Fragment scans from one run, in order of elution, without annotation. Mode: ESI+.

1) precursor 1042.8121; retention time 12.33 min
[158.9647, 29] [226.9509, 87] [265.9702, 21] [334.9442, 24] [362.9276, 48] [430.9245, 74] [431.9323, 27] [435.1877, 22] [490.8736, 25] [498.9029, 51] [566.9059, 100] [631.1213, 27] [631.1564, 30] [634.8773, 61] [634.9793, 24] [635.8951, 24] [670.6033, 23] [685.4553, 23] [702.8666, 78] [703.1273, 22] [718.8774, 24] [757.5363, 21] [765.7861, 23] [770.4911, 26] [770.8539, 20] [771.8558, 24] [772.5309, 22] [813.5243, 21] [820.6696, 21] [821.2740, 22] [834.8582, 23] [844.7840, 23] [855.2515, 23] [906.5529, 26] [906.8765, 23] [974.5723, 23]

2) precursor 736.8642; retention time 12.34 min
[158.9656, 14] [184.0748, 100] [185.0813, 17] [200.9550, 17] [226.9540, 50] [242.9354, 15] [270.9800, 14] [294.9394, 14] [312.9853, 14] [326.0764, 25] [362.9304, 16] [381.2983, 29] [383.1222, 14] [445.9694, 17] [464.8939, 16] [470.9252, 17] [472.8923, 20] [498.9066, 15] [509.5811, 14] [530.8555, 15] [553.5666, 17] [566.8913, 21] [585.8654, 14] [600.8889, 16] [603.2426, 17] [608.3419, 14] [610.9069, 14] [616.8141, 14] [626.8339, 24] [634.8366, 17] [667.3809, 17] [670.6207, 21] [702.8546, 24] [704.9333, 17] [734.3381, 16] [734.5795, 50]

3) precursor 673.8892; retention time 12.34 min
[129.9897, 33] [130.9900, 21] [134.9996, 19] [158.9664, 16] [197.9747, 22] [200.9569, 100] [226.9521, 76] [236.9789, 18] [242.9195, 17] [265.9640, 63] [266.1234, 20] [266.9632, 16] [268.9440, 16] [270.9763, 17] [285.2702, 16] [295.0127, 19] [300.0142, 16] [311.2870, 21] [312.2956, 17] [336.9333, 51] [336.9677, 34] [362.9283, 17] [369.3415, 18] [393.9136, 19] [403.0669, 16] [494.8102, 16] [529.3571, 20] [533.1277, 20] [534.8293, 17] [535.2805, 17] [605.4903, 23] [606.5123, 18] [670.4332, 17] [670.6220, 29] [671.6156, 26] [671.7157, 25]

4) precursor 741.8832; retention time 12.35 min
[150.1288, 32] [158.9642, 23] [184.0811, 25] [197.9803, 26] [200.9485, 39] [226.9539, 63] [242.9236, 22] [265.9695, 28] [333.2745, 19] [336.9265, 100] [354.2045, 31] [362.9241, 21] [380.9671, 21] [381.3060, 24] [401.9467, 22] [430.9187, 24] [469.9294, 46] [470.9326, 24] [472.9183, 49] [507.3956, 19] [514.9639, 19] [537.2576, 26] [537.9116, 31] [540.8856, 30] [562.9948, 30] [597.5176, 21] [605.4688, 23] [608.8857, 23] [633.5636, 25] [634.8818, 23] [640.8380, 27] [670.6357, 36] [671.6233, 23] [671.8202, 20] [675.4359, 19] [739.5734, 21]

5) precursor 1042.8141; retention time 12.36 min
[226.9549, 97] [227.9490, 25] [259.1472, 31] [265.9611, 25] [270.9772, 28] [294.9443, 25] [310.9184, 26] [313.8485, 27] [362.9402, 51] [377.9742, 34] [378.9692, 35] [382.1995, 37] [401.9369, 29] [415.0738, 28] [430.9200, 86] [469.9496, 28] [498.9050, 100] [520.4340, 27] [566.8882, 90] [570.8895, 31] [608.8799, 28] [634.8674, 67] [702.8805, 70] [702.9690, 26] [742.4122, 30] [768.5767, 25] [768.6471, 36] [770.5077, 28] [770.5740, 25] [770.8870, 68] [819.2676, 41] [838.8504, 37] [869.8169, 51] [905.7680, 32] [929.7333, 34] [1038.6604, 32]

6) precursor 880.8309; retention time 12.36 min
[150.1264, 19] [200.9533, 21] [226.9553, 100] [249.1566, 27] [265.9643, 19] [270.9720, 21] [294.9101, 18] [401.9728, 23] [429.1679, 21] [430.9205, 54] [469.9151, 18] [472.9025, 43] [474.9604, 40] [475.3104, 22] [537.9232, 33] [540.9006, 38] [566.8879, 18] [580.8519, 21] [602.9347, 21] [605.9182, 31] [608.8817, 29] [608.8887, 25] [610.9158, 19] [611.9271, 20] [634.8868, 21] [674.8361, 29] [676.8815, 27] [677.8898, 20] [678.9132, 26] [742.5811, 18] [743.5839, 20] [744.3276, 19] [744.5906, 26] [744.8580, 18] [746.9035, 20] [791.2792, 21]

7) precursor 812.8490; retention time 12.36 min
[134.9996, 12] [150.1295, 100] [151.1310, 13] [200.9597, 16] [226.9530, 97] [265.9643, 18] [267.9641, 13] [294.9435, 13] [336.9311, 18] [362.9326, 13] [381.2818, 11] [396.9411, 14] [401.9369, 23] [402.9430, 11] [420.8841, 12] [443.9207, 11] [469.9368, 14] [472.9072, 20] [474.9496, 25] [474.9614, 15] [502.9760, 14] [537.8483, 12] [540.8979, 32] [542.9351, 19] [566.8975, 18] [583.8536, 11] [605.0721, 13] [608.8929, 16] [613.1422, 12] [673.9109, 13] [676.8870, 19] [678.9110, 12] [702.8718, 15] [722.8262, 12] [746.5010, 14] [808.8480, 12]

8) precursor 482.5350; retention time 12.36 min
[129.9897, 19] [135.0111, 25] [140.9582, 18] [142.9547, 19] [158.9706, 11] [179.0684, 23] [181.0820, 16] [189.0304, 16] [193.0880, 17] [208.9485, 21] [218.0999, 13] [218.9178, 21] [226.2575, 18] [231.2511, 10] [232.9156, 11] [248.9399, 18] [253.0134, 16] [254.2829, 23] [258.2750, 18] [274.1733, 22] [284.3063, 16] [311.1325, 16] [314.8824, 19] [380.2216, 8] [413.2715, 17] [435.3663, 13] [441.2537, 16] [442.3045, 11] [464.5421, 16] [480.5575, 15] [482.5345, 100]

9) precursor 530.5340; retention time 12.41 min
[129.9897, 44] [140.1512, 56] [158.9673, 67] [172.0439, 39] [176.9680, 39] [189.0851, 35] [190.9286, 49] [191.0277, 51] [195.1009, 35] [200.9597, 37] [217.0812, 42] [218.9266, 41] [226.9552, 75] [227.2764, 17] [232.9217, 12] [242.8885, 44] [244.9804, 27] [284.8938, 42] [297.2731, 23] [325.1498, 35] [329.1527, 32] [329.2574, 36] [330.8881, 38] [362.9305, 32] [379.1707, 15] [387.9443, 26] [389.1486, 21] [391.3660, 21] [397.2465, 31] [423.8822, 20] [460.2327, 39] [481.3344, 22] [487.4183, 38] [528.2999, 35] [528.3868, 33] [530.5331, 100]

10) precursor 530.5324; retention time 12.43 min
[120.9886, 34] [135.0065, 28] [140.9582, 19] [149.1380, 28] [158.9645, 49] [159.0434, 25] [164.1487, 20] [194.0931, 19] [200.9530, 40] [218.9266, 25] [226.9544, 100] [256.9700, 21] [257.0338, 21] [259.0351, 8] [265.1502, 16] [270.9730, 10] [329.2449, 19] [330.8809, 27] [335.1847, 25] [344.1341, 14] [346.8567, 21] [357.1396, 38] [359.1961, 21] [365.1538, 13] [373.1493, 14] [391.9214, 17] [396.2831, 25] [397.2980, 31] [423.8699, 32] [426.2826, 28] [445.0830, 22] [474.2349, 12] [490.1243, 14] [525.8829, 15] [528.4600, 15] [530.5327, 89]

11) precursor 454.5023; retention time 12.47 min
[97.0979, 16] [124.1149, 14] [135.0019, 11] [158.9631, 18] [179.9697, 8] [184.9807, 7] [198.2221, 14] [202.2228, 17] [208.0777, 12] [226.2538, 27] [226.9605, 17] [227.2524, 15] [230.2507, 24] [230.9395, 11] [248.1178, 8] [252.9691, 14] [254.2861, 20] [258.2861, 9] [282.1827, 11] [282.3196, 10] [300.1142, 5] [301.1425, 11] [327.1230, 12] [338.3768, 12] [351.1920, 5] [352.3977, 13] [364.3024, 12] [385.1739, 11] [385.2872, 7] [387.1842, 10] [436.4832, 16] [439.5330, 13] [451.3695, 9] [451.7543, 5] [452.1605, 12] [454.5038, 100]

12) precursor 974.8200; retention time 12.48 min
[129.9897, 19] [176.0663, 18] [200.9541, 16] [218.1234, 19] [226.9539, 56] [264.2889, 18] [270.9435, 19] [294.9375, 21] [317.2140, 17] [362.9393, 27] [388.1952, 23] [430.9176, 100] [431.9595, 19] [458.9101, 19] [469.9367, 15] [498.9099, 47] [499.9200, 17] [500.0790, 17] [502.8868, 18] [566.8993, 51] [618.6740, 15] [630.6217, 48] [631.6226, 43] [632.6216, 22] [634.8823, 39] [634.9771, 20] [670.6182, 15] [671.6138, 16] [702.8749, 38] [704.8540, 17] [722.8369, 16] [724.2715, 19] [767.5991, 24] [822.6605, 16] [954.6978, 17] [956.7278, 17]

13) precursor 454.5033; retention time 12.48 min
[128.1425, 6] [140.1442, 6] [162.9422, 12] [199.2256, 7] [202.2228, 6] [212.2381, 6] [226.2523, 13] [230.2601, 8] [232.9764, 5] [238.9992, 5] [240.2654, 8] [242.0579, 5] [254.2861, 16] [255.2803, 6] [258.2854, 17] [259.2818, 4] [267.0202, 2] [277.8932, 7] [282.3246, 7] [283.3139, 7] [286.3233, 7] [287.1287, 5] [296.3371, 7] [298.9190, 4] [310.3467, 4] [324.2282, 5] [324.3608, 5] [350.1969, 5] [407.1406, 3] [413.2512, 5] [414.2673, 4] [430.1786, 6] [436.4906, 10] [437.4839, 7] [452.4695, 3] [454.5024, 100]

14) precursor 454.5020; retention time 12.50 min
[154.1596, 13] [190.0250, 14] [198.2233, 11] [205.0885, 10] [226.2548, 19] [230.2501, 13] [240.2685, 7] [241.2628, 9] [254.2840, 29] [255.3010, 10] [256.2622, 9] [258.2893, 13] [259.2810, 12] [268.2965, 12] [279.1353, 13] [282.3185, 11] [283.3306, 10] [286.3089, 24] [286.3469, 4] [297.3280, 5] [310.3572, 10] [317.1715, 10] [323.1826, 6] [330.1428, 12] [338.3841, 8] [385.1622, 7] [385.2130, 8] [387.2233, 7] [389.1054, 9] [394.4628, 5] [406.1253, 9] [436.4847, 11] [436.5141, 8] [437.5033, 10] [438.3946, 8] [454.4994, 100]

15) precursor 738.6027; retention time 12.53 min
[125.0002, 17] [146.9803, 15] [158.9666, 31] [184.0782, 49] [184.1048, 13] [186.0786, 14] [216.9317, 15] [226.9557, 80] [246.0906, 16] [247.1689, 14] [260.9605, 14] [265.9634, 40] [268.9581, 14] [294.9419, 15] [334.9551, 16] [339.0507, 14] [349.1400, 14] [362.9298, 39] [366.9129, 15] [396.8816, 19] [401.9367, 18] [423.1573, 16] [430.9215, 40] [513.4431, 17] [521.2016, 19] [635.8700, 14] [670.6188, 100] [671.6192, 47] [672.6171, 28] [683.5226, 14] [695.3754, 15] [697.3763, 14] [699.5380, 18] [702.8793, 14] [734.5717, 15] [736.5906, 16]

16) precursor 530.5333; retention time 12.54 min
[106.9471, 3] [129.9930, 3] [132.9700, 4] [151.1279, 4] [158.9653, 16] [176.8542, 2] [200.9557, 4] [226.9553, 14] [227.9622, 4] [252.8868, 5] [253.1369, 4] [255.9342, 4] [258.9262, 3] [260.8737, 4] [263.1416, 3] [263.1707, 5] [280.2037, 3] [282.9120, 5] [293.2617, 3] [309.1488, 5] [315.9003, 4] [333.1691, 2] [362.9211, 4] [369.1350, 4] [395.2735, 3] [413.2472, 4] [433.2676, 4] [449.9837, 4] [488.4808, 4] [489.5076, 4] [490.4812, 3] [516.0620, 3] [528.3960, 3] [528.5435, 3] [528.8765, 3] [530.5332, 100]

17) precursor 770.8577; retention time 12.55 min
[146.9779, 5] [158.9653, 8] [164.0137, 6] [183.0874, 6] [184.0765, 25] [226.9537, 100] [227.9599, 6] [228.9567, 5] [260.1541, 6] [263.1316, 5] [263.1507, 5] [294.9432, 16] [295.9504, 5] [326.9106, 6] [362.9320, 48] [363.0073, 5] [363.9355, 5] [414.2714, 4] [430.9181, 32] [431.1616, 5] [431.9263, 5] [432.9226, 6] [447.9216, 5] [522.1517, 5] [563.5521, 6] [565.5997, 5] [566.8989, 5] [627.1030, 5] [627.5305, 8] [628.5436, 4] [702.6524, 5] [709.5185, 6] [757.5582, 5] [766.8218, 6] [768.5806, 7] [768.6327, 8]

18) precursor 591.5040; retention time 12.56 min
[135.0065, 50] [158.9663, 36] [162.9346, 47] [165.0909, 45] [176.0426, 33] [201.9597, 42] [204.0780, 29] [210.0547, 41] [212.9780, 51] [216.9259, 40] [226.9525, 57] [230.9351, 46] [256.2527, 46] [265.9740, 32] [266.9714, 37] [270.9763, 44] [273.0935, 46] [289.1523, 38] [298.9171, 41] [300.9173, 49] [304.8527, 30] [317.0368, 41] [320.9789, 33] [347.2312, 41] [352.9023, 40] [385.0294, 29] [385.1879, 38] [390.8819, 37] [402.8631, 40] [417.1808, 42] [422.1876, 30] [479.3759, 30] [551.6110, 32] [589.3824, 34] [589.4246, 34] [591.5036, 100]

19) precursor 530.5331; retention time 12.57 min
[135.0019, 5] [150.9297, 5] [158.9653, 11] [189.1043, 5] [195.1037, 6] [197.0852, 5] [197.9775, 6] [216.9314, 5] [217.1194, 5] [226.9547, 12] [227.9610, 3] [230.9365, 5] [242.9753, 6] [251.1302, 6] [260.9444, 7] [298.9225, 3] [326.0836, 3] [329.2440, 4] [331.9207, 3] [362.9211, 3] [377.1852, 2] [454.5123, 8] [472.3602, 5] [488.4822, 5] [521.8652, 3] [522.9114, 4] [522.9751, 3] [527.0519, 2] [528.2679, 4] [528.3685, 4] [528.5470, 2] [528.7437, 2] [528.8170, 5] [530.5299, 100]

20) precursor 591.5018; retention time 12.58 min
[129.9852, 22] [150.1240, 22] [158.9639, 57] [226.9563, 40] [227.9490, 26] [252.9659, 30] [253.9767, 29] [256.2718, 20] [265.9659, 22] [279.0888, 28] [281.1006, 22] [286.3031, 30] [299.3217, 38] [301.0976, 33] [336.9249, 28] [342.9537, 22] [349.2292, 23] [358.1521, 22] [359.1924, 21] [366.9065, 26] [378.3496, 22] [401.9369, 22] [414.3281, 29] [434.3329, 30] [434.8847, 21] [472.9226, 23] [475.4232, 22] [484.3869, 20] [530.5117, 22] [530.5515, 27] [531.5344, 27] [588.5637, 21] [589.2809, 23] [589.4103, 25] [589.4497, 17] [591.5056, 100]

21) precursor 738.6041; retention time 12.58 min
[158.9646, 16] [184.0724, 63] [186.0841, 14] [193.0105, 20] [226.9541, 63] [242.9257, 19] [265.9683, 13] [274.0942, 13] [294.0324, 12] [310.0102, 13] [311.0062, 13] [354.9053, 15] [362.9297, 36] [363.9327, 14] [381.3067, 14] [401.9326, 17] [417.9129, 14] [430.9233, 16] [431.9038, 15] [437.1995, 15] [469.9149, 24] [469.9306, 22] [534.8892, 13] [566.8929, 17] [602.2068, 15] [602.8663, 12] [640.2839, 18] [668.8779, 19] [670.6214, 100] [671.4540, 12] [671.6188, 20] [672.6251, 15] [714.6309, 14] [734.5858, 17] [735.5807, 26] [736.8373, 19]

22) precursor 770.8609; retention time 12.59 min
[106.9554, 8] [135.0026, 6] [146.9876, 6] [150.1240, 5] [158.9656, 9] [164.0097, 10] [183.0882, 8] [184.0767, 21] [185.0836, 5] [197.9831, 5] [198.0923, 5] [226.9526, 100] [227.9564, 5] [228.9579, 7] [254.1099, 6] [294.9428, 11] [295.9509, 6] [362.9304, 54] [363.9386, 5] [365.9262, 6] [430.9170, 33] [459.8954, 6] [475.3885, 5] [498.9057, 9] [530.8693, 6] [550.8120, 5] [562.5226, 5] [566.8887, 7] [617.5261, 6] [627.5396, 7] [628.5389, 8] [681.4076, 5] [705.3772, 6] [710.5065, 9] [768.5609, 5] [768.6093, 14]

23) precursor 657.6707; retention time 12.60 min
[90.9807, 4] [120.0819, 4] [129.9965, 5] [135.0019, 3] [148.1165, 5] [150.1299, 100] [151.1313, 13] [152.1383, 5] [158.9684, 8] [200.9556, 4] [226.9562, 14] [230.9304, 4] [253.0989, 6] [265.9708, 3] [294.9477, 7] [298.9190, 3] [298.9431, 3] [341.0582, 4] [343.0053, 3] [404.9149, 5] [404.9470, 5] [430.9185, 4] [435.1919, 3] [456.3811, 4] [469.8936, 4] [472.9183, 3] [482.0158, 5] [498.9048, 5] [502.9091, 3] [587.5671, 5] [591.3843, 4] [591.4818, 8] [610.8823, 3] [654.6199, 3] [655.5390, 3] [655.5878, 3]

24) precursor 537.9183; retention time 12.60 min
[112.0533, 14] [129.9880, 74] [158.9655, 29] [159.9709, 11] [194.1625, 17] [197.9765, 35] [198.9532, 14] [198.9841, 15] [200.9547, 100] [201.9541, 18] [226.9568, 34] [227.9610, 19] [230.9274, 13] [251.0103, 14] [254.2876, 14] [255.2914, 11] [265.9658, 33] [268.9587, 11] [282.2797, 16] [282.3097, 11] [298.9328, 11] [299.3080, 11] [316.1975, 18] [336.9286, 22] [363.2624, 14] [378.9111, 11] [387.9600, 17] [401.2190, 12] [468.2341, 17] [486.4039, 13] [506.2978, 22] [510.2552, 10] [534.8339, 9] [535.3261, 10] [535.4936, 15] [536.3354, 13]

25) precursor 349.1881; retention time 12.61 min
[118.9744, 23] [135.1013, 26] [164.9477, 32] [164.9784, 10] [180.1059, 26] [288.1616, 5] [305.2003, 17] [349.1862, 100]

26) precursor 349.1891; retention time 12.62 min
[232.0811, 22] [234.9826, 28] [237.1107, 20] [240.0649, 25] [347.1682, 27] [347.2015, 12] [347.3499, 24] [349.1865, 100]

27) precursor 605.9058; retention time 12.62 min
[122.0989, 18] [129.9887, 16] [158.9669, 15] [197.0796, 16] [197.9864, 19] [198.9869, 17] [199.9848, 16] [200.9516, 100] [216.8584, 15] [226.9522, 70] [229.9576, 16] [237.1076, 17] [243.0963, 17] [251.1302, 14] [265.9664, 48] [283.3206, 19] [294.9443, 22] [298.9225, 15] [327.1122, 18] [327.1950, 16] [354.8897, 15] [366.9053, 14] [385.1895, 15] [399.0016, 17] [420.8540, 16] [424.8867, 14] [431.1781, 19] [441.3791, 14] [446.9029, 15] [492.5462, 13] [508.5483, 14] [516.8489, 18] [535.9023, 14] [537.4099, 17] [602.4559, 14] [603.4968, 21]

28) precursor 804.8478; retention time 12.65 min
[158.9619, 42] [189.0441, 20] [226.9523, 100] [269.0827, 27] [294.9463, 17] [295.1973, 21] [360.9976, 18] [362.9329, 37] [385.2560, 22] [391.9135, 18] [406.9519, 30] [410.8677, 18] [413.2836, 26] [430.9180, 24] [443.9501, 21] [444.9529, 17] [462.9564, 18] [466.2294, 17] [468.9536, 18] [469.9281, 23] [498.9055, 27] [532.8704, 18] [540.8940, 23] [558.8469, 17] [558.8987, 18] [601.1963, 22] [603.8782, 22] [605.9291, 20] [624.7976, 17] [634.8567, 25] [642.8498, 18] [670.6293, 23] [710.8054, 19] [749.5165, 19] [770.8502, 29] [783.8788, 25]

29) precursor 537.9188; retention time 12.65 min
[129.9885, 89] [130.9809, 28] [132.9861, 18] [158.9668, 24] [197.9752, 26] [198.9560, 19] [200.9530, 80] [201.9597, 15] [221.9755, 25] [226.9535, 100] [254.2939, 14] [262.9286, 20] [265.9590, 31] [271.2712, 4] [286.0405, 19] [298.9637, 26] [301.0769, 14] [304.9778, 25] [335.1555, 19] [338.8748, 14] [370.9726, 16] [409.1872, 18] [470.3683, 18] [518.3295, 17] [535.2621, 18] [535.3633, 21] [535.4601, 10] [536.2755, 24] [536.3216, 32]

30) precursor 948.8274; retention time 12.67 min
[167.0863, 37] [226.9548, 100] [265.9708, 50] [269.9976, 45] [357.1547, 48] [395.0718, 37] [430.9052, 35] [470.9209, 40] [472.8923, 34] [474.9503, 35] [498.9137, 35] [537.9197, 35] [540.8829, 49] [540.9174, 45] [542.8956, 38] [608.8984, 46] [634.9119, 34] [670.6343, 39] [676.8734, 37] [696.8036, 35] [698.1702, 46] [743.7847, 49] [744.8870, 42] [744.9304, 36] [768.8844, 48] [794.5745, 42] [808.5933, 37] [809.8468, 42] [811.5728, 39] [812.8546, 44] [814.8995, 55] [850.7932, 35] [868.7725, 38] [877.2578, 35] [879.5640, 84] [932.5389, 35]

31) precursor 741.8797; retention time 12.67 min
[129.9943, 31] [158.9620, 38] [178.0180, 27] [184.0719, 62] [200.9549, 57] [226.9528, 84] [228.9537, 22] [235.1229, 23] [244.9835, 28] [265.9677, 100] [272.9817, 21] [285.0047, 33] [294.9409, 23] [309.1348, 23] [335.9868, 24] [336.9332, 50] [336.9724, 24] [375.9378, 21] [381.2914, 36] [399.0692, 25] [404.9235, 53] [447.9006, 30] [469.9298, 24] [472.8794, 21] [472.9240, 23] [566.9068, 22] [573.5031, 25] [608.8967, 22] [671.6285, 23] [671.7479, 22] [683.4971, 38] [684.4866, 23] [725.5201, 21] [738.5941, 33] [739.6079, 40] [739.6708, 21]

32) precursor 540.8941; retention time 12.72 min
[129.9906, 54] [130.9923, 27] [132.9907, 23] [135.0023, 29] [136.0097, 25] [150.1264, 28] [158.9642, 39] [171.9708, 16] [197.9766, 53] [200.9517, 100] [201.9542, 20] [216.9262, 19] [221.9702, 17] [225.0915, 22] [226.9553, 33] [227.8168, 13] [243.9442, 22] [254.2917, 27] [255.3010, 14] [265.9677, 24] [266.9877, 14] [268.9587, 18] [270.9796, 28] [277.1803, 18] [283.2804, 18] [298.9225, 19] [337.9449, 29] [339.0141, 24] [350.9496, 12] [368.9094, 19] [375.9919, 14] [383.1845, 16] [405.1873, 15] [510.3452, 21] [538.5932, 18] [539.2800, 15]

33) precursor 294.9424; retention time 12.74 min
[147.8914, 5] [158.9644, 100] [165.0755, 63] [223.1221, 54] [280.1171, 61]

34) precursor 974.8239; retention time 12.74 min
[158.9639, 22] [226.9506, 43] [265.9643, 13] [294.9423, 28] [362.9281, 35] [364.9295, 14] [369.9537, 12] [379.9151, 14] [397.1314, 21] [404.9390, 15] [430.9200, 100] [431.9305, 12] [490.9309, 12] [498.9093, 47] [499.9118, 15] [566.8959, 39] [567.8932, 14] [568.9700, 12] [570.8609, 12] [592.4835, 13] [608.8721, 12] [630.6265, 12] [634.8892, 53] [635.8785, 21] [702.8827, 27] [709.5167, 23] [756.5514, 13] [768.5754, 16] [770.8534, 12] [770.8857, 20] [782.5907, 12] [839.8167, 18] [898.5649, 12] [932.5208, 12] [949.9034, 18] [971.7413, 21]

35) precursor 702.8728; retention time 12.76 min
[90.9750, 4] [129.9920, 3] [135.0041, 4] [150.1303, 4] [158.9659, 8] [164.9273, 3] [184.0741, 7] [185.0782, 3] [200.9541, 3] [226.9539, 100] [227.2135, 3] [227.9585, 13] [228.9537, 3] [256.2527, 3] [263.0641, 4] [270.9828, 3] [294.9412, 17] [295.9467, 3] [307.2830, 3] [311.2660, 3] [340.2831, 5] [340.3162, 3] [362.7239, 3] [362.9304, 29] [363.9381, 3] [371.2065, 3] [422.8912, 3] [430.9182, 14] [433.9929, 4] [443.0364, 4] [502.9046, 3] [507.9920, 4] [547.0584, 3] [561.5366, 5] [632.5922, 3] [635.4335, 3]

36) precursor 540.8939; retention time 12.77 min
[129.9885, 28] [135.0060, 55] [136.0027, 19] [137.0538, 17] [158.9649, 40] [174.9510, 19] [196.1169, 15] [197.9753, 16] [200.9544, 100] [201.9654, 17] [226.9532, 47] [227.0515, 24] [244.9368, 16] [251.0860, 13] [254.2876, 14] [265.9695, 38] [266.9714, 13] [268.9717, 15] [270.9796, 17] [272.9784, 22] [282.3332, 20] [293.1390, 20] [300.2900, 16] [303.2148, 14] [310.9254, 18] [311.0518, 19] [331.3480, 9] [336.9213, 17] [362.9135, 20] [362.9438, 24] [384.9709, 18] [472.3904, 20] [474.4127, 17] [478.5396, 24] [538.2822, 15] [538.5963, 13]

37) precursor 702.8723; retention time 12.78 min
[90.9788, 4] [158.9668, 6] [197.0796, 3] [226.9543, 100] [228.9567, 3] [253.9386, 3] [265.9611, 4] [271.0844, 4] [276.1310, 3] [283.2536, 3] [294.9412, 10] [297.8705, 3] [298.0560, 3] [301.2185, 4] [337.1953, 3] [339.2866, 3] [339.3146, 3] [342.2280, 3] [362.9320, 28] [364.9295, 3] [376.9534, 3] [398.8784, 3] [401.2350, 3] [430.9209, 7] [435.2127, 3] [476.8780, 3] [488.8870, 3] [498.9226, 3] [566.9196, 4] [601.3817, 3] [606.8309, 4] [632.3719, 3] [659.5685, 4] [692.8010, 3] [699.4065, 4] [699.7328, 4]

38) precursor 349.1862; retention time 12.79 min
[230.0602, 11] [233.0949, 11] [316.2648, 10] [331.2176, 11] [349.1895, 100]

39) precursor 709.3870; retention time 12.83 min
[132.9930, 20] [142.9476, 20] [184.0778, 14] [226.9544, 100] [231.1089, 16] [265.9574, 21] [352.8988, 13] [362.9337, 16] [370.9918, 20] [379.9306, 17] [383.1650, 12] [403.2587, 18] [420.9208, 12] [424.1486, 13] [430.9124, 16] [431.9141, 13] [437.2037, 11] [439.1408, 12] [439.1951, 15] [447.9120, 13] [474.9330, 15] [504.8435, 14] [515.9083, 19] [551.3259, 12] [608.4204, 14] [628.7437, 17] [642.9406, 12] [643.5211, 15] [643.5598, 12] [644.6070, 15] [645.5320, 13] [645.6281, 13] [651.7767, 13] [669.4597, 17] [683.4768, 16] [709.3904, 44]

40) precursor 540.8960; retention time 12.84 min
[129.9908, 36] [133.0228, 14] [135.0002, 27] [140.9582, 26] [158.9666, 19] [177.0818, 21] [178.0923, 9] [197.9747, 30] [200.9544, 100] [202.9508, 13] [202.9934, 11] [205.0942, 11] [222.9022, 16] [226.9541, 43] [227.9490, 4] [251.1554, 16] [256.2941, 13] [263.1674, 18] [268.3063, 16] [268.9424, 12] [270.9818, 27] [271.9731, 15] [277.1770, 12] [286.2997, 14] [290.8910, 9] [320.9682, 15] [339.2853, 16] [398.8824, 24] [403.2387, 12] [405.9207, 13] [410.1620, 15] [439.2785, 13] [465.2502, 12] [520.5793, 16] [537.5991, 13] [538.5994, 11]

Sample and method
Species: Homo sapiens
Acquired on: maXis
Extract: ethyl acetate then methanol
Material: sputum
Method: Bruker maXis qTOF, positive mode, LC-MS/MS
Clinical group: cystic fibrosis
Title: CF Sputum Samples Exacerbation Longitudinal
